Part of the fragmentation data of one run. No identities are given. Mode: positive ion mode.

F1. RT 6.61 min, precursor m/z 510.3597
intense [50-100%]: 397.2597. moderate [15-50%]: 171.1243, 195.0087, 205.1022, 273.1774, 335.1859, 342.1910, 351.2762, 352.9733, 395.4778, 398.2547, 429.2836. faint [0-15%]: 189.1280, 209.1138, 231.1340, 309.0572, 353.0128, 365.2348, 384.2070, 399.2731, 414.2792, 433.9365.

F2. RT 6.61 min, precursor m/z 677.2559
intense [50-100%]: 193.0858. moderate [15-50%]: 203.0658, 216.0759, 408.1550, 425.1532. faint [0-15%]: 181.0901, 191.0717, 194.0922, 217.0817, 221.1176, 247.0558, 287.0598, 333.2929, 335.1898, 393.1260, 394.1368, 409.1532, 424.1532, 452.7286, 559.3151, 619.2232, 625.1121.

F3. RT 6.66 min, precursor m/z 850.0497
intense [50-100%]: 808.0007. moderate [15-50%]: 808.9926. faint [0-15%]: 175.1119, 193.1011, 197.0366, 221.1199, 288.1340, 290.0978, 303.1749, 313.2858, 341.1383, 397.6919, 463.2491, 523.4758, 540.3663, 548.3207, 565.3021, 655.9750, 659.0425, 681.8810, 781.7971, 795.1474.

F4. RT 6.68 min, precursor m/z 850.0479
intense [50-100%]: 808.0035. moderate [15-50%]: 809.0098, 847.3743. faint [0-15%]: 203.1029, 210.1186, 226.1316, 227.1427, 237.1089, 243.0423, 245.1578, 357.1185, 385.2345, 409.3694, 446.1893, 482.2127, 546.5009, 565.3040, 601.0557, 621.8780, 627.1725, 651.5120, 812.7177.

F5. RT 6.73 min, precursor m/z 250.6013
intense [50-100%]: 181.0864, 194.0962, 209.1134, 215.0665. moderate [15-50%]: 172.0449, 179.1126, 192.0360, 193.0857, 194.9809, 195.1031, 200.0372, 203.0664, 207.0332, 208.0596, 211.0286, 223.0249, 223.0769, 224.0703, 227.0233, 232.0275, 236.0339, 239.0314.

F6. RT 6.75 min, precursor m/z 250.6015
intense [50-100%]: 209.1161. moderate [15-50%]: 191.0409, 194.0369, 194.0988, 195.0966, 200.0493, 218.0238, 219.0217, 221.0163, 236.0352, 239.0934, 240.9918. faint [0-15%]: 178.0939, 184.9919, 205.0188, 218.2332, 222.0231, 224.0302, 224.0763, 232.0219, 238.0316, 241.0412.

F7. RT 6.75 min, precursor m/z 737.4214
intense [50-100%]: 425.1924. moderate [15-50%]: 209.1169, 426.1974. faint [0-15%]: 194.0874, 210.1204, 216.0738, 335.2253, 336.0067, 337.1049, 340.2792, 349.1428, 385.2523, 395.1797, 427.1918, 443.2078, 444.2547, 537.1620, 565.5208, 590.8832, 599.4987, 600.5031, 677.3721.

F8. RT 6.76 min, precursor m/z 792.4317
intense [50-100%]: 209.1185. moderate [15-50%]: 179.1067, 210.1205. faint [0-15%]: 178.1014, 179.0683, 180.1089, 181.0930, 193.0862, 281.1927, 326.0892, 349.2010, 366.1353, 389.2836, 391.1919, 392.2288, 393.2141, 396.2186, 425.1942, 495.2096, 598.2263, 617.3681, 735.2811.

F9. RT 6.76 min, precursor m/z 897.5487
intense [50-100%]: 425.1917. moderate [15-50%]: 426.2029. faint [0-15%]: 193.0884, 194.0881, 209.1395, 210.1286, 215.1414, 326.1953, 395.1866, 427.1969, 443.1974, 476.2531, 491.3255, 495.3418, 523.2540, 608.7782, 618.8616, 630.2468, 638.6744, 660.3751, 694.3312, 895.4954.

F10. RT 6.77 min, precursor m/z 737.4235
intense [50-100%]: 425.1912. moderate [15-50%]: 209.1190, 337.1066, 426.1979. faint [0-15%]: 177.1293, 193.0906, 213.0875, 216.0739, 252.0498, 279.0898, 339.1107, 365.1309, 366.1422, 394.2012, 422.1119, 423.1647, 433.2433, 487.6902, 492.3586, 599.5153, 609.3807, 617.3419.

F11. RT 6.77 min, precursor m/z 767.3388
intense [50-100%]: 365.1349. moderate [15-50%]: 366.1388. faint [0-15%]: 367.1394, 425.1943, 426.1949.

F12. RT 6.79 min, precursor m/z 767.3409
intense [50-100%]: 365.1359. moderate [15-50%]: 366.1403. faint [0-15%]: 209.1190, 367.1392, 425.1903, 426.2002.

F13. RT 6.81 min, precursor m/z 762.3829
intense [50-100%]: 209.1181. moderate [15-50%]: 365.1344. faint [0-15%]: 178.1016, 181.0895, 194.0892, 210.1200, 216.0787, 264.0929, 274.1432, 282.2132, 341.1027, 364.2508, 370.2046, 403.2020, 423.2392, 425.1963, 430.8022, 478.9166, 489.2307, 524.7061, 550.4826, 760.3855.

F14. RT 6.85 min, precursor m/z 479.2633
intense [50-100%]: 479.2612. faint [0-15%]: 168.8519, 190.0704, 201.1633, 205.0892, 211.1149, 227.0173, 241.1897, 248.1648, 254.1660, 272.1525, 277.1273, 281.1173, 285.0440, 297.0248, 329.2464, 336.7744, 341.2349, 357.1988, 380.0817, 413.3420, 419.0318.

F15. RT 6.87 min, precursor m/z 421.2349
intense [50-100%]: 209.1172. moderate [15-50%]: 178.0983, 181.0816, 194.0936, 210.1220. faint [0-15%]: 168.0798, 177.0867, 179.0696, 180.0830, 183.1153, 195.0969, 195.1177, 206.1990, 255.1001, 275.1284, 328.9792, 356.3500, 357.2372, 361.2346, 399.0010, 401.3030, 419.2348.

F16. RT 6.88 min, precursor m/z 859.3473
intense [50-100%]: 859.3490. faint [0-15%]: 193.0883, 209.1154, 217.1627, 226.0731, 234.1228, 261.2219, 268.1294, 269.1574, 297.1776, 311.2520, 397.1899, 413.1579, 514.2732, 603.7973, 607.2582, 665.2645, 680.9061, 698.2509, 764.0117, 767.8469, 856.4545.

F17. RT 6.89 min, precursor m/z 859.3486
intense [50-100%]: 859.3505. faint [0-15%]: 167.0735, 184.0719, 205.0478, 209.0905, 209.1138, 218.1201, 219.1042, 287.1623, 368.1473, 411.2194, 426.1966, 504.6796, 507.1709, 515.2592, 562.0553, 607.2479, 608.2522, 659.1229, 667.2766, 799.3621, 855.4733.

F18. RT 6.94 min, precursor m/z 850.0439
intense [50-100%]: 807.9968. moderate [15-50%]: 349.2361, 462.1871, 475.2866, 524.4676, 763.3601, 809.0024, 809.9995, 810.1231. faint [0-15%]: 209.0782, 233.1720, 307.1859, 415.3124, 441.3456, 447.2072, 466.1827, 481.2885, 503.2552, 790.3409, 817.3665, 847.3463, 847.4016.

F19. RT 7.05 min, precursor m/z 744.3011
intense [50-100%]: 520.2496, 521.2459, 592.2610, 744.2996. moderate [15-50%]: 184.0752, 184.1173, 236.1398, 277.2108, 334.9925, 347.1199, 373.2435, 380.2354, 387.2000, 460.2227, 461.2290, 492.2454, 522.2626, 531.2366, 559.2374, 560.2369, 591.2546, 599.4999.

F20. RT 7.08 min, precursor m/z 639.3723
intense [50-100%]: 607.3444. moderate [15-50%]: 184.0851, 209.1213, 435.2403, 608.3484, 637.3839, 639.3719. faint [0-15%]: 223.1443, 351.6664, 367.2382, 379.9685, 397.2527, 420.2420, 429.3403, 451.2713, 487.1746, 504.5804, 535.3968, 579.3195, 599.4431, 609.3479, 637.4493.

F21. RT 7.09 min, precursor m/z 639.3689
intense [50-100%]: 607.3470, 639.3753. moderate [15-50%]: 419.2392, 421.2196, 435.2388, 608.3423, 609.3492. faint [0-15%]: 184.0766, 209.1202, 210.1525, 239.1456, 345.1696, 350.0125, 375.1493, 397.2593, 452.0188, 452.2711, 467.2581, 493.1684, 581.2249, 597.2950, 598.2956.

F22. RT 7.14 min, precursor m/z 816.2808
intense [50-100%]: 309.0778. moderate [15-50%]: 209.1161, 291.0621, 310.0800, 399.1233. faint [0-15%]: 177.0618, 187.1495, 199.1145, 201.1291, 228.1336, 262.1465, 263.0744, 311.0793, 365.1929, 381.1096, 386.2693, 387.1179, 400.1287, 525.2372, 531.2439, 756.3513, 814.4830.

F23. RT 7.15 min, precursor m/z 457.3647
intense [50-100%]: 457.3629. moderate [15-50%]: 187.1593, 203.0223, 203.1054, 208.1774, 210.1170, 256.9479, 311.0844, 311.2119, 331.1224, 439.3562, 440.2495. faint [0-15%]: 189.1691, 193.1196, 215.1444, 217.1626, 255.0524, 292.2999, 313.2014, 385.2513, 421.1405, 433.1948.

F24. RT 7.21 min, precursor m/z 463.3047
intense [50-100%]: 463.3036. faint [0-15%]: 214.0437, 221.1225, 238.1624, 241.1503, 242.9592, 243.2177, 255.2050, 265.1937, 271.2473, 290.9262, 305.1552, 307.2035, 332.1425, 338.0504, 338.1828, 339.1382, 348.9787, 365.2389, 387.1016, 399.3673, 441.0797.

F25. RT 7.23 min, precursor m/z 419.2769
intense [50-100%]: 419.2747. moderate [15-50%]: 181.0903. faint [0-15%]: 212.0798, 213.0303, 223.1472, 232.1717, 254.9614, 265.2114, 266.0982, 276.0577, 291.1901, 303.1818, 308.1450, 311.1081, 334.1684, 335.0706, 337.2022, 338.0597, 351.0500, 360.2227, 361.2278, 389.1482.

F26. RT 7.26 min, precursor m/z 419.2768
intense [50-100%]: 419.2727. moderate [15-50%]: 179.0794, 195.0576, 226.1835. faint [0-15%]: 178.1072, 210.0911, 233.0792, 243.0641, 253.0595, 254.2075, 269.1132, 279.1739, 290.2055, 307.2310, 315.2184, 386.2241, 417.2562.

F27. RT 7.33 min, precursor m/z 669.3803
intense [50-100%]: 637.3574, 669.3814. moderate [15-50%]: 481.2759, 638.3568. faint [0-15%]: 184.0770, 193.1012, 339.1930, 382.2260, 403.3241, 414.4468, 449.2596, 452.2232, 467.2502, 480.8770, 482.2827, 514.3752, 535.7017, 593.1439, 594.1553, 635.3727, 639.3556, 667.4357.

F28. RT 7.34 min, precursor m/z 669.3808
intense [50-100%]: 637.3553, 669.3822. moderate [15-50%]: 449.2563, 451.2285, 638.3528. faint [0-15%]: 192.0831, 193.0846, 205.2074, 217.0586, 227.1343, 263.0844, 265.0877, 369.3006, 383.2237, 415.2591, 435.2315, 481.2802, 560.9977, 589.1952, 607.3431, 667.3459, 667.4465.

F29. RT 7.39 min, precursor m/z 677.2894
intense [50-100%]: 193.0896, 209.1151. moderate [15-50%]: 175.0324, 205.1219, 217.0970, 319.2193, 391.1766, 408.1559, 436.2562, 606.2153, 617.2646, 618.2814. faint [0-15%]: 211.0657, 219.1778, 355.2664, 360.0753, 369.1155, 422.3227, 549.3302, 561.1210, 567.7805, 675.3920.

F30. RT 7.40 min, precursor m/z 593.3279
intense [50-100%]: 593.3321. faint [0-15%]: 189.1603, 201.1241, 217.1036, 255.2065, 274.0923, 291.2140, 295.1084, 297.1633, 311.1219, 352.2835, 359.1031, 361.1436, 376.2588, 385.1885, 425.2705, 464.2869, 555.7996, 559.1531, 577.3547, 591.3942, 591.5573.

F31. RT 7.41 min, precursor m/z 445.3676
intense [50-100%]: 445.3623. moderate [15-50%]: 186.1361, 190.9478, 202.0894, 209.1324, 229.1887, 249.1584, 249.1864, 255.2139, 269.1889, 271.2057, 273.1001, 293.1762, 299.2358, 301.2104, 325.2815, 355.3246, 391.3366, 398.3398, 409.3454, 426.2320, 443.3445.

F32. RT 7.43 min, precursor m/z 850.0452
intense [50-100%]: 807.9986. moderate [15-50%]: 197.1195, 808.9930. faint [0-15%]: 245.1890, 289.1189, 317.0012, 342.9031, 395.3157, 409.1616, 424.2865, 477.2211, 523.4620, 551.5087, 558.2123, 567.3060, 575.5034, 640.2601, 676.3683, 704.2966, 766.0435, 809.0551, 846.3327.

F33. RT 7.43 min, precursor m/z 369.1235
intense [50-100%]: 369.1279. moderate [15-50%]: 261.0699. faint [0-15%]: 170.8638, 183.1143, 217.1935, 234.0203, 240.1998, 262.0821, 265.1996, 284.2886, 289.0115, 312.0289, 320.1956, 328.0793, 351.1291.

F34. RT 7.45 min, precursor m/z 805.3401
intense [50-100%]: 216.0769, 499.1911. moderate [15-50%]: 193.0852, 409.1686, 500.1941, 552.2267, 805.3345. faint [0-15%]: 196.0681, 209.1148, 217.0857, 224.1123, 246.0819, 247.0950, 270.1235, 275.1297, 290.1039, 301.1930, 305.1704, 410.1623, 469.1896, 498.2301, 520.2136.

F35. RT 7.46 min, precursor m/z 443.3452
intense [50-100%]: 170.0687, 181.1181, 189.1261, 275.1738, 279.2210, 283.2598, 340.3252, 341.3200, 423.3420. moderate [15-50%]: 173.1417, 181.1688, 206.0831, 226.1409, 234.9403, 237.1363, 241.0785, 249.2182, 297.0562, 301.2345, 309.2133, 337.2856, 427.3483.

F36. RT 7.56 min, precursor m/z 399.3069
intense [50-100%]: 399.3061. faint [0-15%]: 178.0754, 178.0979, 181.0916, 194.0929, 203.1116, 224.0566, 226.0267, 257.0385, 268.1154, 271.0882, 290.1702, 295.8004, 301.2046, 312.8243, 351.0811, 375.1610, 380.3229, 381.3038, 396.3771, 397.2939.

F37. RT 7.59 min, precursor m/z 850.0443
intense [50-100%]: 807.9971. moderate [15-50%]: 184.0697, 552.5010, 575.5028, 809.0024. faint [0-15%]: 184.1029, 184.2019, 215.1067, 262.0022, 351.3108, 394.0526, 441.6763, 446.2230, 487.1962, 518.2511, 551.5211, 574.3763, 597.1885, 600.3646, 613.3813, 662.9825, 790.4146.

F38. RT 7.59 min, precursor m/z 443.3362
intense [50-100%]: 443.3305. moderate [15-50%]: 425.3324. faint [0-15%]: 182.9512, 217.1962, 224.1542, 239.1448, 249.0938, 253.1059, 253.1881, 265.1214, 267.1772, 274.1884, 275.1806, 277.1986, 283.2599, 293.1909, 297.9037, 301.2108, 316.2224, 324.3622, 345.2234, 440.3412.

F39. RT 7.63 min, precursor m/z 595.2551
intense [50-100%]: 595.2507. moderate [15-50%]: 535.2308. faint [0-15%]: 191.1036, 193.0554, 199.0956, 205.1947, 209.1138, 215.0687, 230.1135, 291.1970, 307.1956, 340.2318, 340.3535, 351.2897, 464.2072, 477.3595, 489.2238, 507.2444, 536.2373, 567.2576, 592.4418, 593.2453.

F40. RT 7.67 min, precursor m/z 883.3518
intense [50-100%]: 630.2452. moderate [15-50%]: 183.0678, 193.0832, 209.1184, 216.0751, 221.1183, 355.1552, 570.2258, 631.2521, 632.2495. faint [0-15%]: 179.0410, 183.0927, 194.0842, 297.1120, 356.1557, 378.1436, 547.2358, 549.2648, 571.2324, 635.2874, 746.4063, 825.3284.

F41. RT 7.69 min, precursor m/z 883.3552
intense [50-100%]: 630.2484. moderate [15-50%]: 183.0658, 193.0891, 209.1187, 355.1464, 413.1552, 570.2205, 631.2619, 632.2421. faint [0-15%]: 203.1792, 222.1232, 296.9462, 359.1786, 386.1851, 402.2535, 441.1987, 465.2600, 470.2677, 548.2567, 571.2185, 573.2438, 735.4394.

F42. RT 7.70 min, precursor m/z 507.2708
intense [50-100%]: 507.2718. faint [0-15%]: 193.0537, 194.9142, 216.0860, 224.1503, 225.1646, 254.0865, 277.1613, 283.0903, 300.1695, 311.1200, 319.2262, 331.2035, 349.0963, 365.1651, 406.3044, 426.2644, 442.3424, 447.2919, 460.8019, 487.3100, 505.3576.

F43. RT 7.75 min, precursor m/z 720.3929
intense [50-100%]: 720.3915. moderate [15-50%]: 209.1240, 286.1819, 379.1952, 551.5025, 660.3740, 661.3704. faint [0-15%]: 181.0517, 181.0967, 184.0770, 193.0781, 194.0966, 195.1073, 203.1235, 216.0703, 281.1095, 427.2992, 457.2263, 484.1492, 548.2493, 600.3406, 696.6369.

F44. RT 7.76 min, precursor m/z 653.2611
intense [50-100%]: 566.2490, 567.2552, 593.2333. moderate [15-50%]: 181.0842, 194.0929, 209.1146, 259.1725, 313.2836, 476.2823, 565.2395, 594.2490, 621.2430, 651.4694, 653.2591. faint [0-15%]: 217.1556, 253.8960, 267.1672, 334.1696, 503.2144, 507.2655, 517.2343, 577.2379.

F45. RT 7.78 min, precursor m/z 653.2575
intense [50-100%]: 566.2510, 651.4337. moderate [15-50%]: 194.1248, 203.1054, 209.1172, 210.1215, 236.1232, 259.1704, 285.1851, 305.1494, 369.2565, 518.2309, 563.2205, 567.2678, 568.2291, 575.2512, 593.2349, 595.1616, 595.2693, 611.2428, 622.2440, 623.2510.

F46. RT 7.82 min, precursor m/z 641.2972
intense [50-100%]: 641.2969. faint [0-15%]: 178.0870, 192.0976, 194.0965, 211.1266, 227.1334, 275.0728, 335.0921, 352.2613, 397.2980, 425.1285, 481.1861, 509.2567, 532.2247, 543.4056, 552.2330, 553.2526, 582.2596, 609.2718, 638.3808, 638.4316, 639.4574.

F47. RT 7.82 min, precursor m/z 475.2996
intense [50-100%]: 251.0470, 307.1082. moderate [15-50%]: 189.1664, 203.1774, 363.1770. faint [0-15%]: 177.0894, 181.0272, 190.1316, 195.0725, 202.1171, 215.1037, 242.1162, 245.1581, 253.0488, 271.1682, 281.1731, 283.2083, 285.1988, 299.1495, 304.1480, 308.1142, 413.3409.

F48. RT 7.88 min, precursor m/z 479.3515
intense [50-100%]: 225.0409. moderate [15-50%]: 210.0545, 223.0684, 237.1048, 250.0879, 281.0504, 285.0085, 295.2437, 299.0620, 399.2339, 479.3525. faint [0-15%]: 178.1662, 194.0990, 227.0217, 231.0992, 293.0156, 294.2024, 300.0579, 307.0800, 362.3123, 388.2627, 419.9501.

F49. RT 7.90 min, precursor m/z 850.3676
intense [50-100%]: 193.0863, 209.1174, 807.9997. moderate [15-50%]: 184.0707, 210.1239, 223.1330, 639.2502, 809.0086. faint [0-15%]: 195.0979, 205.1255, 208.0535, 371.1131, 387.1799, 389.1276, 431.1369, 523.4754, 534.1898, 588.8602, 603.2184, 640.2375, 722.4443, 741.2708.

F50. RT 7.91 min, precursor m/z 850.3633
intense [50-100%]: 193.0850, 209.1181, 808.0041. moderate [15-50%]: 184.0736, 210.1171, 223.1270, 639.2499. faint [0-15%]: 168.0773, 185.0756, 193.1230, 194.0889, 267.2178, 371.1159, 389.1258, 415.2116, 524.1837, 580.2339, 603.2228, 640.2476, 795.4946, 809.0120, 830.5987.

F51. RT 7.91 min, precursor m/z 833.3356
intense [50-100%]: 209.1182. moderate [15-50%]: 184.0728, 193.0887, 194.0918, 251.1243. faint [0-15%]: 192.1055, 204.0391, 209.1749, 235.0578, 246.0493, 261.1246, 275.2092, 289.2507, 304.1827, 353.1368, 375.1640, 378.3331, 571.4218, 579.2164, 608.2714, 631.2556, 831.5055.

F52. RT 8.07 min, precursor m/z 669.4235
intense [50-100%]: 669.4160. moderate [15-50%]: 193.0824, 209.1168, 451.2718, 497.3024. faint [0-15%]: 181.0834, 297.1504, 399.2533, 412.2835, 415.1990, 447.1771, 526.3448, 533.2559, 554.1591, 584.1654, 592.1506, 613.3101, 633.4750, 648.5170, 652.1747, 667.2650, 667.4028.

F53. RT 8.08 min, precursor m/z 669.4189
intense [50-100%]: 669.4149. moderate [15-50%]: 451.2666. faint [0-15%]: 175.1134, 193.0914, 199.0776, 209.1144, 241.1372, 245.0863, 252.1099, 297.1316, 351.3001, 385.2442, 397.2678, 452.2708, 497.2982, 498.3147, 545.3774, 562.3171, 575.4996, 651.4583, 667.2695, 667.3977.

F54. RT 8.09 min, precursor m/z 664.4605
intense [50-100%]: 397.2580, 551.3569. moderate [15-50%]: 273.1902, 291.1991, 347.2335, 349.2377, 365.2264, 411.2766, 519.3306, 520.3271, 661.3838, 661.4620. faint [0-15%]: 191.1077, 238.1311, 266.0989, 293.2080, 343.2288, 379.2590, 399.2721, 412.2890, 584.3954, 588.4985.

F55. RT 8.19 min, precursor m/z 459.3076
intense [50-100%]: 459.3071. moderate [15-50%]: 457.3598. faint [0-15%]: 185.0766, 186.1448, 190.0983, 193.1247, 193.1972, 207.1116, 211.0954, 217.1928, 255.1673, 285.1823, 290.2202, 328.1257, 343.3012, 360.3218, 399.2094, 407.3416, 433.2693, 456.4353, 457.2813, 457.3102.

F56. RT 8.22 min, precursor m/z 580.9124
intense [50-100%]: 204.0934, 233.1738, 281.1345, 327.0421, 350.2146, 359.3145, 381.2956, 389.2520, 403.2387, 490.9779, 503.3046, 505.3360, 535.3851, 563.3793. moderate [15-50%]: 191.1774, 193.0865, 208.0361, 234.1746, 237.1159, 361.1218, 447.2968, 563.4113.

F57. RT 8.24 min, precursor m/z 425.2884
intense [50-100%]: 425.2882. faint [0-15%]: 188.1506, 197.1302, 217.1050, 217.1991, 221.1877, 239.1500, 249.1692, 262.1151, 265.1654, 273.0608, 280.1814, 281.1711, 286.0271, 287.1987, 292.2940, 297.2626, 301.1012, 305.1393, 337.2792, 338.3255, 366.4279.

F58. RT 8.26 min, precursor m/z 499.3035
intense [50-100%]: 499.3025. faint [0-15%]: 181.1262, 190.1969, 197.1015, 197.1147, 208.1392, 225.1450, 236.1319, 237.1326, 253.1925, 262.2287, 269.2048, 325.2348, 331.2061, 350.1594, 374.1940, 393.2029, 401.2570, 455.3446, 467.3091, 496.4760, 497.3583.

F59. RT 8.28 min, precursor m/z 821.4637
intense [50-100%]: 821.4659. faint [0-15%]: 183.1158, 184.0725, 185.0786, 201.0892, 209.1123, 221.1855, 257.0735, 353.3056, 360.1831, 389.3124, 400.1907, 449.1683, 491.2887, 497.4317, 598.5803, 613.0888, 625.1684, 728.3744, 763.4728, 802.5665, 818.5996.

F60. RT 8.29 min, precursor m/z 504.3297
intense [50-100%]: 181.1681, 183.0735, 193.0547, 197.0807, 236.1250, 335.2737, 392.2048, 487.3516. moderate [15-50%]: 179.0737, 191.1141, 199.1018, 208.1277, 209.1341, 308.1844, 311.2192, 332.1952, 382.3702, 393.2239, 501.3069, 501.3467, 502.3715, 502.4144.

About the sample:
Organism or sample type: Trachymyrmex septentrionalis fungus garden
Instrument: maXis
Sample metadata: extract: dichloromethane/methanol; material: fungus garden; method: C18 reversed phase, ESI, maXis Q-TOF
Project: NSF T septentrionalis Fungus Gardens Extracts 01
